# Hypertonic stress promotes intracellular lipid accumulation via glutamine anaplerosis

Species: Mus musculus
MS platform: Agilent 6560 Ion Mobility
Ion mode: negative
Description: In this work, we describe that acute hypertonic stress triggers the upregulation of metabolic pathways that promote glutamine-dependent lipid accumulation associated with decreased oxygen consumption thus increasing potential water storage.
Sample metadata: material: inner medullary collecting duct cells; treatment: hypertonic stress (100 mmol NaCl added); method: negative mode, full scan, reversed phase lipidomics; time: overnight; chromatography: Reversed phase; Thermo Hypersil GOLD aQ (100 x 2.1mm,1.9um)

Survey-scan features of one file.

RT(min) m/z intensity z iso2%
12.66 714.5080 7.2e5 1 -
12.66 1532.1016 5.7e4 1 -
12.67 862.5848 5.8e5 1 16
12.67 696.4972 3.5e5 1 -
12.67 840.5773 4.2e4 - -
12.69 773.5347 1.0e6 - -
12.69 774.5418 8.4e5 - -
12.70 873.5499 3.1e5 1 16
12.72 732.5147 3.2e4 1 -
12.74 828.5760 1.4e6 1 13
12.74 760.5259 1.0e6 - -
12.74 761.5180 4.7e5 1 5
12.74 897.5798 3.3e4 1 67
12.75 787.5452 1.7e5 - -
12.75 845.5539 9.3e4 1 15
12.77 810.5635 1.1e6 1 -
12.77 911.5644 5.6e4 1 -
12.80 1563.1616 5.1e4 1 -
12.80 1581.1710 4.7e4 1 46
12.80 1529.1472 4.5e4 - -
12.82 750.5796 1.6e5 1 -
12.82 865.5920 7.3e4 1 20
12.82 1555.1628 6.2e4 1 -
12.82 1513.1236 4.1e4 1 91
12.84 797.6046 9.7e6 1 11
12.84 1550.2074 3.5e5 1 40
12.84 737.5816 7.2e4 1 14
12.84 752.5281 5.4e4 - -
12.84 1549.1982 3.8e4 - -
12.85 722.5132 6.9e6 1 -
12.85 796.5976 4.9e5 - -
12.85 1475.1166 4.8e5 1 42
12.85 1501.1318 1.9e5 1 46
12.85 1446.0303 1.4e5 1 43
12.85 1472.0465 1.2e5 1 48
12.87 748.5289 2.9e6 1 -
12.87 734.5334 1.4e5 1 -
12.87 1498.0639 4.1e4 1 -
12.89 709.5515 3.8e5 1 11
12.89 775.5476 3.6e5 - -
12.89 1640.1650 4.0e4 1 51
12.92 790.5560 6.0e5 1 -
12.92 801.5651 4.2e5 - -
12.92 1614.1482 5.5e4 1 45
12.92 702.5080 4.7e4 1 -
12.92 1543.1453 4.5e4 - -
12.92 1504.1413 4.3e4 - -
12.94 861.5499 2.2e6 1 14
12.94 786.5319 3.3e5 1 -
12.94 878.5909 2.6e5 1 -
12.94 663.5723 6.0e4 1 -
12.94 849.5520 4.2e4 1 19
12.94 1425.0933 3.1e4 1 -
12.95 672.4975 6.6e5 1 -
12.95 816.5757 3.5e5 1 15
12.95 871.5697 1.9e5 1 -
12.95 1565.1816 5.3e4 1 45
12.95 1516.1095 4.6e4 1 -
12.95 1591.1975 4.5e4 1 49
12.97 1544.1434 5.5e4 1 -
12.99 812.5811 2.4e6 1 13
12.99 750.5437 1.3e6 1 13
12.99 728.5246 7.3e4 1 16
12.99 1492.1046 4.7e4 1 58
12.99 1606.1707 4.2e4 1 58
12.99 1580.1356 3.1e4 - -
13.00 838.5968 2.0e6 1 14
13.00 724.5282 1.3e6 1 11
13.00 864.6112 3.4e5 1 18
13.00 795.5304 8.7e4 1 -
13.00 591.5716 4.9e4 1 22
13.02 821.5516 1.1e5 1 16
13.04 1442.0893 3.5e4 1 39
13.04 1466.0906 3.2e4 1 -
13.05 582.5106 2.6e6 1 8
13.05 736.5498 1.0e6 1 11
13.05 761.5414 3.9e5 - -
13.05 913.5803 2.7e5 1 18
13.05 536.5046 1.7e5 1 8
13.05 1531.1460 4.0e4 1 -
13.05 1468.1028 3.8e4 1 39
13.05 1557.1599 3.3e4 - -
13.07 674.5116 2.6e5 1 14
13.07 786.5583 2.2e5 - -
13.07 572.4813 4.4e4 1 35
13.07 165.0191 3.5e4 - -
13.09 847.5693 1.3e5 1 19
13.09 599.4999 6.1e4 1 -
13.09 1546.1384 3.2e4 1 -
13.10 827.5822 6.3e4 - -
13.10 608.5258 3.1e4 1 -
13.12 740.5235 4.2e5 1 -
13.12 700.5266 1.9e5 - -
13.12 1605.1284 1.1e5 1 49
13.14 887.5655 7.2e6 1 15
13.14 698.5128 4.1e5 1 -
13.14 710.5128 1.0e5 1 -
13.14 955.5513 6.8e4 1 19
13.15 1631.1400 3.5e4 1 -
13.17 873.5787 5.7e4 1 -
13.17 621.5819 4.9e4 1 14
13.19 581.5258 5.5e4 - -
13.19 666.5092 3.7e4 1 -
13.20 701.5286 8.5e4 1 24
13.20 1410.8450 7.7e4 1 36
13.22 762.5653 4.1e6 1 11
13.22 880.6067 4.3e5 1 17
13.22 875.5660 1.3e5 1 16
13.22 1480.1269 7.9e4 1 46
13.22 842.5915 6.5e4 1 19
13.22 1436.8604 3.2e4 1 37
13.24 854.5916 1.5e6 1 15
13.24 788.5810 1.3e6 1 14
13.24 792.5547 2.6e5 1 18
13.24 1572.1534 6.2e4 1 70
13.24 1506.1413 5.2e4 1 -
13.24 800.5769 4.9e4 - -
13.24 826.5942 4.9e4 - -
13.24 1598.1657 4.1e4 1 50
13.25 733.5463 1.9e5 1 13
13.25 1484.1030 1.2e5 1 47
13.25 1510.1179 6.0e4 1 -
13.25 1576.1399 4.1e4 1 59
13.25 834.5267 3.7e4 - -
13.27 766.5392 4.2e6 1 12
13.27 1522.1397 2.3e5 1 43
13.27 1548.1541 1.2e5 1 47
13.27 759.5619 6.8e4 - -
13.27 1614.1650 6.5e4 1 -
13.27 837.5506 6.2e4 - -
13.27 1534.1070 5.6e4 1 -
13.27 1496.1209 3.7e4 1 47
13.27 1500.0987 3.7e4 1 -
13.29 778.5604 1.1e6 1 12
13.29 1526.1150 3.3e5 1 49
13.29 1552.1304 6.5e4 1 50
13.30 1538.1347 1.5e5 1 45
13.30 872.5626 7.9e4 - -
13.30 901.5804 5.2e4 1 18
13.32 804.5769 1.5e7 1 12
13.32 1564.1522 1.0e6 1 49
13.34 1623.1399 9.3e4 1 48
13.35 863.5655 1.3e6 1 14
13.37 1476.0986 2.4e5 1 45
13.38 716.5236 2.2e6 1 10
13.38 1590.1670 5.8e5 1 49
13.38 774.5441 5.1e5 - -
13.38 1535.1323 5.6e4 - -
13.38 584.5254 5.2e4 1 -
13.40 1502.1141 2.7e5 1 43
13.40 1649.1543 5.4e4 1 51
13.42 742.5393 2.0e6 1 14
13.42 775.5497 6.2e5 - -
13.42 1616.1812 1.8e5 1 52
13.42 686.5125 5.4e4 1 -
13.42 1561.1534 3.5e4 - -
13.43 830.5917 6.9e6 1 13
13.43 775.5913 3.7e5 - -
13.43 1529.1320 1.1e5 1 20
13.43 898.5780 5.4e4 1 25
13.43 664.5129 4.8e4 1 -
13.45 1327.0756 9.8e4 - -
13.45 1536.1380 7.3e4 - -
13.47 801.6075 7.0e4 1 -
13.47 1326.0702 3.3e4 - -
13.48 1356.1021 4.8e5 1 39
13.48 1294.0654 4.3e5 1 37
13.48 1318.0656 3.5e4 1 93
13.50 1382.1177 6.1e5 1 41
13.50 1302.0708 4.5e5 1 41
13.50 1268.0495 2.6e5 1 37
13.52 597.5315 2.3e7 1 4
13.52 550.5207 3.9e6 1 7
13.52 1328.0851 2.0e5 1 42
13.52 1148.0517 1.1e5 1 33
13.52 587.5002 6.6e4 - -
13.53 596.5314 2.5e7 - -
13.53 613.5157 1.6e5 1 9
13.53 248.9724 1.6e5 1 -
13.55 1276.0549 4.3e5 1 41
13.55 588.4959 6.3e4 1 -
13.55 1408.1313 5.1e4 1 46
13.55 1366.1195 4.6e4 1 37
13.57 586.4969 1.7e5 - -
13.58 724.5286 9.1e5 1 -
13.58 801.5753 1.8e5 1 -
13.58 1305.0849 1.0e5 1 17
13.58 1340.0792 7.6e4 1 41
13.60 864.6075 2.0e5 1 -
13.60 812.5743 1.8e5 1 -
13.62 792.5642 1.0e5 1 -
13.62 873.5825 6.7e4 1 -
13.62 165.0192 5.8e4 1 -
13.63 889.5810 1.1e6 1 16
13.63 1574.1436 5.6e4 1 -
13.63 880.6058 4.3e4 1 -
13.63 827.5917 3.5e4 - -
13.63 746.5376 3.2e4 - -
13.65 1548.1331 4.5e4 1 -
13.67 788.5457 2.7e6 1 12
13.67 776.5659 7.3e5 1 -
13.67 810.5267 6.5e4 1 -
13.67 803.5872 6.0e4 - -
13.70 915.5955 1.4e5 1 18
13.70 1537.1384 6.2e4 1 -
13.70 747.5583 4.3e4 1 19
13.72 750.5444 3.1e6 1 -
13.72 1540.0988 5.9e4 1 63
13.72 818.5316 5.1e4 1 -
13.72 1562.1512 3.8e4 1 -
13.72 1546.1488 3.7e4 1 -
13.73 768.5544 6.2e5 1 -
13.73 1520.1224 3.4e4 1 -
13.75 840.6120 1.0e6 1 16
13.75 838.5958 2.3e5 1 -
13.75 1600.1739 3.0e4 1 -
13.77 856.6071 1.0e6 1 15
13.77 738.5437 1.7e5 1 -
13.78 814.5963 9.5e5 1 -
13.78 730.5389 3.0e5 1 11
13.80 778.5729 3.5e5 1 15
13.80 674.5122 3.5e4 1 -
13.80 1452.0766 3.4e4 1 -
13.82 1512.1336 7.0e4 1 -
13.82 756.5573 5.3e4 1 -
13.82 1460.1035 4.2e4 1 45
13.82 707.6551 3.1e4 1 -
13.83 700.5288 7.9e6 1 -
13.83 1402.0619 2.3e5 1 43
13.83 1252.0540 9.7e4 1 40
13.83 1490.0789 8.2e4 1 46
13.83 1486.1188 7.3e4 1 49
13.83 1496.1306 6.6e4 1 -
13.83 849.5834 5.7e4 1 16
13.85 1428.0773 1.3e5 1 52
13.85 1454.0913 7.2e4 1 51
13.85 1475.1225 3.9e4 1 27
13.87 726.5442 2.3e6 1 -
13.87 818.5914 5.8e5 1 15
13.87 794.5698 4.6e5 1 15
13.87 1418.0916 4.2e4 1 -
13.88 1444.1074 1.0e5 1 -
13.88 1470.1189 8.1e4 1 -
13.88 740.5581 6.5e4 1 -
13.88 1522.1429 4.0e4 1 -
13.88 1539.1495 3.4e4 - -
13.90 844.6067 2.2e5 1 16
13.90 766.5675 4.0e4 - -
13.90 1506.1307 3.1e4 1 -
13.92 788.5752 2.8e6 1 -
13.92 762.5656 1.0e6 1 -
13.92 866.6272 3.1e5 1 17
13.92 676.5281 7.0e4 1 14
13.92 875.6000 5.3e4 1 21
13.92 1532.1445 4.7e4 1 -
13.92 1431.0930 3.3e4 1 59
13.93 768.5548 1.3e6 1 14
13.93 610.5415 3.7e5 1 10
13.93 882.6218 2.2e5 1 17
13.95 702.5431 1.8e6 1 10
13.95 633.6186 8.4e4 1 17
13.95 1446.1210 7.1e4 1 -
13.95 1472.1344 6.9e4 - -
13.95 703.6575 4.3e4 1 -
13.97 728.5589 1.0e6 1 13
13.97 828.6112 1.0e5 1 -
13.97 636.5572 7.0e4 1 11
13.97 1514.1440 4.7e4 1 -
13.98 1438.8768 2.7e5 1 38
13.98 1464.8922 2.6e5 1 39
13.98 860.5988 3.8e4 1 -
14.00 1448.1367 8.7e4 1 36
14.00 862.6078 5.9e4 1 -
14.02 1535.1655 8.2e4 - -
14.02 1602.1990 4.4e4 1 -
14.02 1560.1807 3.9e4 1 -
14.03 527.4466 1.3e5 1 9
14.03 888.6231 1.2e5 1 26
14.03 731.5748 4.3e4 1 -
14.03 832.5804 3.6e4 1 -
14.05 764.5811 2.5e6 1 11
14.05 1510.1760 2.2e5 1 41
14.05 1473.1391 6.1e4 1 90
14.05 1484.1575 3.6e4 1 47
14.06 790.5971 9.7e6 1 12
14.06 1536.1917 4.0e5 1 45
14.06 859.5910 6.0e4 - -
14.08 1562.2055 1.1e5 1 48
14.08 1507.1706 7.2e4 1 67
14.10 761.5785 1.1e6 - -
14.11 816.6124 1.5e6 1 14
14.11 787.5936 3.8e5 - -
14.11 782.5707 8.4e4 1 14
14.13 891.5962 1.0e5 1 16
14.13 663.6290 6.6e4 1 16
14.15 752.5599 1.0e6 1 -
14.15 609.5573 1.2e5 1 11
14.15 1498.1470 8.3e4 1 69
14.15 1464.1345 7.0e4 1 44
14.15 802.5688 3.9e4 - -
14.15 1524.1608 3.7e4 1 63
14.15 908.6373 3.2e4 1 23
14.16 1490.1412 5.1e5 1 43
14.16 812.5421 1.2e5 1 -
14.18 744.5552 9.0e6 1 10
14.18 1516.1636 1.3e5 1 45
14.18 917.6112 5.4e4 1 19
14.18 870.6223 3.4e4 - -
14.21 1532.1616 3.7e5 1 53
14.23 1578.2018 2.0e5 1 50
14.23 714.5441 7.3e4 1 -
14.23 800.6247 6.2e4 1 -
14.23 1558.1749 5.6e4 1 -
14.23 1552.1871 4.5e4 1 46
14.23 852.6561 4.2e4 1 -
14.25 778.5753 3.5e5 1 -
14.25 1604.2172 1.1e5 1 53
14.25 826.6403 4.2e4 1 -
14.26 806.5916 3.0e5 1 15
14.26 1542.1771 4.7e4 1 42
14.26 1566.1826 3.8e4 1 85
14.26 1576.1587 3.5e4 1 -
14.28 832.6080 1.3e7 1 13
14.28 1620.2145 6.5e5 1 53
14.28 755.5775 1.5e5 - -
14.28 1646.2289 1.1e5 1 58
14.28 772.5817 1.0e5 1 14
14.28 1594.2047 3.8e4 1 52
14.31 900.5938 1.5e5 1 17
14.33 624.5571 4.6e5 1 10
14.33 740.5592 4.7e4 1 -
14.33 849.5961 3.2e4 1 -
14.35 1540.1670 3.5e4 1 -
14.36 1591.2327 7.2e4 1 59
14.36 716.5581 3.9e4 1 -
14.38 803.6282 9.6e5 1 14
14.38 770.5701 3.9e5 1 -
14.38 780.5896 2.1e5 1 -
14.38 1617.2479 5.3e4 1 53
14.38 1643.2638 4.6e4 1 61
14.38 802.5816 3.9e4 - -
14.38 677.6432 3.1e4 1 -
14.41 858.6229 1.4e6 1 15
14.41 829.6437 6.7e5 1 15
14.41 855.6593 6.2e5 1 16
14.45 742.5731 4.5e4 1 -
14.45 926.6092 3.5e4 1 -
14.46 802.5615 3.7e4 - -
14.48 796.5856 3.2e5 1 17
14.48 884.6375 1.9e5 1 18
14.48 733.7048 3.1e4 1 -
14.50 842.6276 5.5e5 1 -
14.51 868.6427 1.5e5 1 -
14.51 767.5798 3.3e4 - -
14.55 1219.8029 1.1e5 1 31
14.55 1147.7820 3.8e4 1 29
14.55 1173.7976 3.1e4 1 31
14.56 1193.7874 1.2e5 1 28
14.56 758.5708 8.2e4 1 17
14.60 1516.1671 3.6e4 1 54
14.61 728.5601 2.4e6 1 -
14.61 1458.1238 3.1e4 1 -
14.63 768.5873 3.2e4 1 -
14.68 754.5757 1.2e6 1 -
14.68 890.6386 1.6e5 1 28
14.68 749.7022 5.4e4 1 21
14.68 822.5731 4.4e4 1 -
14.70 1466.9089 7.9e5 1 39
14.70 638.5730 6.2e5 1 11
14.70 704.5592 6.8e4 1 17
14.71 690.6040 4.8e5 1 13
14.71 165.0191 3.4e4 - -
14.73 664.5885 4.7e5 1 12
14.75 730.5753 1.4e6 1 11
14.76 798.5650 5.0e4 1 18
14.76 745.7065 4.5e4 1 -
14.79 756.5905 8.6e5 1 12
14.79 789.6075 2.1e5 - -
14.79 675.6653 1.5e5 1 -
14.81 822.5972 4.7e4 1 -
14.81 824.5789 3.3e4 1 -
14.83 782.6058 2.2e5 1 13
14.83 846.6230 1.7e5 1 34
14.84 815.6244 1.9e5 - -
14.84 872.6380 6.5e4 1 19
14.86 843.6544 3.4e5 - -
14.86 780.5908 3.3e5 1 -
14.88 841.6366 4.8e4 - -
14.88 894.6582 3.8e4 1 -
14.91 816.6133 5.2e5 1 -
14.91 637.5880 6.5e4 1 -
14.93 854.6724 5.1e5 1 20
14.93 772.5859 4.1e5 1 15
14.93 824.6157 7.9e4 1 17
14.93 840.5793 3.2e4 1 -
14.94 828.6569 6.4e5 1 18
14.94 798.6016 5.1e5 1 14
14.94 705.6759 1.9e5 1 16
14.94 777.7311 3.8e4 1 -
14.96 763.7162 4.2e4 1 25
